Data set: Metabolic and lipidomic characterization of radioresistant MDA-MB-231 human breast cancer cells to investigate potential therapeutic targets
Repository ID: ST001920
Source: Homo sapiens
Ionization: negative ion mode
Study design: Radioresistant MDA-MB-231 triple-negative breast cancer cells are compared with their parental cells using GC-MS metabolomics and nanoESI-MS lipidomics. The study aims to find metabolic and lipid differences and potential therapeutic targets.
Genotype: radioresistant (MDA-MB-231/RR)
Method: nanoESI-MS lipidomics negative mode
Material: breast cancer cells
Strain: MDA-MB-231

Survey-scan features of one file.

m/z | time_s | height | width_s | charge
537.2 | 1 | 1.2e4 | 1 | -
534.8 | 2 | 8.1e3 | 1 | -
885.7 | 3 | 9.2e3 | 2 | -
585.7 | 3 | 8.1e3 | 2 | -
563.8 | 3 | 1.2e4 | 1 | -
586.3 | 3 | 8.9e3 | 4 | -
788.1 | 4 | 8.8e3 | 1 | -
565.6 | 4 | 8.5e3 | 2 | -
584.7 | 4 | 1.8e4 | 12 | -
586.4 | 4 | 1.1e4 | 22 | -
885.5 | 4 | 1.2e4 | 5 | 1
535.1 | 4 | 9.9e3 | 4 | -
564.9 | 5 | 1.5e4 | 11 | -
785.5 | 5 | 1.2e4 | 5 | -
594.1 | 5 | 9.6e3 | 7 | -
585.8 | 5 | 9.7e3 | 2 | -
563.9 | 5 | 1.4e4 | 5 | -
885.6 | 5 | 1.3e4 | 4 | -
534.7 | 6 | 8.7e3 | 4 | -
585.8 | 6 | 8.5e3 | 1 | -
563.2 | 6 | 2.1e4 | 3 | -
561.1 | 6 | 8.2e3 | 8 | -
785.8 | 6 | 1.5e4 | 9 | -
562.3 | 7 | 1.1e4 | 8 | -
608.9 | 7 | 8.2e3 | 1 | -
536.7 | 7 | 1.1e4 | 2 | -
582.5 | 7 | 8.0e3 | 7 | -
608.3 | 7 | 7.5e3 | 7 | -
585.8 | 7 | 1.0e4 | 3 | -
788.4 | 7 | 1.4e4 | 16 | -
608.9 | 7 | 8.1e3 | 3 | -
558.7 | 7 | 7.5e3 | 3 | -
788.1 | 7 | 1.2e4 | 1 | -
747.6 | 7 | 8.4e3 | 6 | -
594.3 | 7 | 8.3e3 | 3 | -
759.8 | 7 | 8.0e3 | 6 | -
593.8 | 7 | 7.5e3 | 3 | -
785.4 | 8 | 1.0e4 | 6 | -
584.9 | 8 | 1.7e4 | 2 | -
611.0 | 8 | 7.5e3 | 2 | -
610.1 | 8 | 7.8e3 | 15 | -
566.1 | 9 | 8.6e3 | 8 | -
788.6 | 9 | 1.2e4 | 3 | -
536.5 | 9 | 9.5e3 | 2 | -
584.2 | 9 | 1.1e4 | 1 | -
759.9 | 9 | 8.4e3 | 3 | -
594.1 | 9 | 7.8e3 | 3 | -
565.1 | 9 | 1.4e4 | 4 | -
535.0 | 9 | 1.1e4 | 6 | -
606.9 | 10 | 7.5e3 | 21 | -
565.5 | 10 | 1.3e4 | 1 | -
787.9 | 10 | 1.1e4 | 11 | -
563.7 | 10 | 9.7e3 | 2 | -
536.3 | 10 | 7.7e3 | 9 | -
537.0 | 10 | 1.6e4 | 9 | -
786.1 | 10 | 1.1e4 | 1 | -
885.6 | 10 | 1.1e4 | 5 | -
586.9 | 10 | 1.1e4 | 7 | -
537.5 | 10 | 8.8e3 | 1 | -
584.0 | 12 | 1.0e4 | 6 | -
586.3 | 12 | 8.5e3 | 6 | -
536.5 | 12 | 1.1e4 | 2 | -
565.3 | 12 | 1.3e4 | 1 | -
535.1 | 12 | 1.3e4 | 6 | -
561.0 | 12 | 9.5e3 | 12 | -
585.8 | 12 | 1.1e4 | 6 | -
537.1 | 12 | 1.5e4 | 3 | 1
786.4 | 12 | 1.1e4 | 1 | -
608.5 | 12 | 9.6e3 | 6 | -
563.0 | 13 | 2.2e4 | 16 | -
760.2 | 13 | 8.7e3 | 13 | -
594.2 | 13 | 8.7e3 | 5 | -
786.2 | 13 | 1.5e4 | 14 | -
539.0 | 13 | 9.1e3 | 7 | -
608.8 | 13 | 8.2e3 | 3 | -
566.4 | 13 | 8.1e3 | 5 | 1
566.1 | 13 | 8.1e3 | 5 | -
584.5 | 13 | 1.7e4 | 2 | -
585.2 | 13 | 1.7e4 | 3 | -
558.9 | 13 | 8.9e3 | 12 | -
608.0 | 13 | 7.4e3 | 6 | -
536.9 | 13 | 1.5e4 | 9 | -
536.1 | 13 | 8.1e3 | 8 | -
787.3 | 13 | 8.0e3 | 2 | -
747.6 | 13 | 8.0e3 | 5 | 1
561.5 | 14 | 9.0e3 | 5 | -
747.6 | 14 | 7.6e3 | 6 | 1
566.1 | 14 | 9.7e3 | 6 | 1
584.9 | 14 | 1.9e4 | 9 | -
788.6 | 14 | 1.1e4 | 1 | -
582.9 | 14 | 9.0e3 | 9 | -
583.2 | 14 | 8.7e3 | 2 | -
537.2 | 15 | 1.4e4 | 2 | -
885.6 | 15 | 1.1e4 | 6 | 1
565.0 | 15 | 1.6e4 | 10 | -
788.4 | 15 | 1.2e4 | 5 | -
562.1 | 15 | 1.2e4 | 5 | -
586.0 | 15 | 1.1e4 | 8 | -
584.6 | 15 | 1.8e4 | 1 | -
885.6 | 16 | 1.1e4 | 7 | 1
594.2 | 16 | 8.7e3 | 3 | -
536.2 | 16 | 7.9e3 | 10 | -
807.7 | 16 | 7.9e3 | 19 | -
789.5 | 16 | 7.6e3 | 6 | -
559.1 | 16 | 7.7e3 | 5 | -
607.0 | 16 | 7.6e3 | 7 | -
562.1 | 16 | 9.4e3 | 7 | -
786.7 | 16 | 1.2e4 | 4 | -
608.1 | 16 | 7.7e3 | 13 | -
786.0 | 17 | 1.5e4 | 17 | -
562.5 | 17 | 1.2e4 | 2 | -
536.5 | 17 | 7.5e3 | 1 | -
563.3 | 17 | 1.8e4 | 1 | -
585.7 | 17 | 8.1e3 | 2 | -
558.9 | 17 | 8.2e3 | 15 | -
785.1 | 17 | 8.0e3 | 5 | -
584.2 | 17 | 1.2e4 | 8 | -
535.1 | 17 | 1.1e4 | 4 | -
760.1 | 17 | 9.0e3 | 9 | -
807.7 | 17 | 7.9e3 | 2 | -
608.1 | 17 | 7.9e3 | 8 | -
563.8 | 17 | 1.2e4 | 6 | -
787.2 | 17 | 1.1e4 | 4 | -
611.0 | 18 | 8.0e3 | 4 | -
807.4 | 18 | 7.4e3 | 14 | -
584.9 | 18 | 1.8e4 | 10 | -
788.5 | 18 | 1.3e4 | 3 | -
611.3 | 18 | 7.6e3 | 7 | -
807.5 | 18 | 7.6e3 | 17 | -
786.3 | 18 | 1.3e4 | 3 | -
537.3 | 18 | 1.1e4 | 1 | -
585.7 | 18 | 8.0e3 | 1 | -
608.6 | 19 | 9.3e3 | 9 | -
536.3 | 19 | 8.4e3 | 9 | -
885.7 | 19 | 1.1e4 | 2 | -
534.9 | 19 | 1.2e4 | 5 | -
787.9 | 19 | 1.1e4 | 6 | -
789.3 | 19 | 7.7e3 | 7 | 1
564.1 | 19 | 1.5e4 | 15 | -
786.7 | 19 | 9.3e3 | 3 | -
748.6 | 19 | 7.8e3 | 5 | 1
582.5 | 19 | 7.7e3 | 11 | -
535.6 | 19 | 7.9e3 | 1 | -
537.1 | 20 | 1.5e4 | 6 | 1
584.5 | 20 | 1.7e4 | 3 | -
788.5 | 21 | 1.4e4 | 3 | -
747.6 | 21 | 9.4e3 | 4 | -
586.9 | 21 | 1.0e4 | 10 | -
539.0 | 21 | 8.4e3 | 5 | -
610.1 | 21 | 8.0e3 | 8 | -
558.9 | 21 | 7.3e3 | 11 | -
562.2 | 21 | 1.2e4 | 10 | -
610.1 | 21 | 7.9e3 | 15 | -
535.0 | 21 | 1.0e4 | 2 | -
760.3 | 21 | 8.7e3 | 15 | -
586.6 | 22 | 1.1e4 | 21 | -
565.0 | 22 | 1.6e4 | 10 | -
585.5 | 22 | 1.1e4 | 1 | -
608.6 | 22 | 8.2e3 | 16 | -
788.5 | 22 | 1.4e4 | 4 | 1
582.8 | 22 | 8.4e3 | 9 | -
594.0 | 22 | 9.4e3 | 10 | -
558.9 | 22 | 8.5e3 | 8 | -
564.6 | 23 | 1.1e4 | 2 | -
747.5 | 23 | 1.0e4 | 7 | -
786.8 | 23 | 1.2e4 | 10 | -
885.6 | 23 | 1.1e4 | 6 | -
562.0 | 23 | 9.0e3 | 9 | -
536.5 | 23 | 8.3e3 | 1 | -
759.9 | 23 | 8.2e3 | 16 | -
535.1 | 23 | 1.0e4 | 4 | -
566.2 | 23 | 8.0e3 | 7 | -
564.2 | 24 | 1.5e4 | 10 | -
787.4 | 24 | 7.4e3 | 2 | -
566.0 | 24 | 8.5e3 | 3 | -
578.0 | 24 | 8.2e3 | 5 | -
787.4 | 24 | 8.1e3 | 5 | -
536.5 | 25 | 1.1e4 | 5 | -
562.7 | 25 | 1.8e4 | 2 | -
786.4 | 25 | 1.1e4 | 2 | -
535.2 | 25 | 1.0e4 | 4 | -
788.0 | 25 | 1.2e4 | 4 | -
586.3 | 25 | 1.0e4 | 16 | -
785.6 | 26 | 1.1e4 | 3 | -
561.0 | 26 | 9.0e3 | 5 | -
583.1 | 26 | 8.4e3 | 6 | -
608.7 | 26 | 8.6e3 | 7 | -
594.3 | 26 | 7.3e3 | 1 | -
584.5 | 26 | 1.7e4 | 3 | -
786.1 | 26 | 1.5e4 | 9 | -
788.1 | 26 | 1.2e4 | 2 | 1
564.6 | 26 | 1.1e4 | 2 | -
563.0 | 26 | 2.2e4 | 17 | -
561.6 | 26 | 7.8e3 | 8 | -
808.0 | 26 | 8.5e3 | 7 | -
747.7 | 26 | 8.0e3 | 2 | -
594.2 | 27 | 9.0e3 | 8 | -
787.0 | 27 | 8.9e3 | 2 | -
610.6 | 27 | 8.3e3 | 5 | -
807.8 | 27 | 8.0e3 | 18 | -
